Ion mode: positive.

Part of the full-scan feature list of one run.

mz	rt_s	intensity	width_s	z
518.931	46	7.4e4	9	-
504.406	47	1.4e5	9	-
548.504	47	1.3e5	9	-
545.527	47	1.1e5	9	1
531.153	47	1.1e5	6	-
548.363	47	1.1e5	9	-
515.355	47	7.7e4	8	-
517.222	48	2.2e5	9	-
543.439	48	1.5e5	9	-
537.466	48	1.2e5	9	-
515.334	48	1.1e5	9	-
511.465	48	1.0e5	9	-
515.187	48	9.1e4	9	-
501.282	48	8.4e4	9	-
546.307	48	3.2e5	9	-
531.327	48	1.5e5	9	-
533.385	48	1.1e5	9	-
538.292	48	9.0e4	9	-
515.288	48	8.7e4	9	-
524.009	49	1.8e5	9	-
530.981	49	1.5e5	9	-
523.259	49	1.4e5	9	-
523.240	49	1.4e5	9	1
501.428	49	9.5e4	9	-
527.367	49	7.6e4	9	-
519.137	49	7.5e4	9	-
517.350	50	4.1e5	9	-
508.333	50	2.9e5	9	-
544.543	50	2.7e5	9	-
503.443	50	1.5e5	9	-
509.584	50	1.3e5	9	-
530.411	50	8.2e4	9	-
502.758	50	7.8e4	9	2
538.468	50	7.6e4	9	-
530.273	50	7.3e4	9	-
524.603	50	3.0e5	9	-
524.270	50	1.9e5	9	-
534.487	50	1.2e5	9	-
507.477	50	9.2e4	9	-
539.200	50	9.2e4	9	-
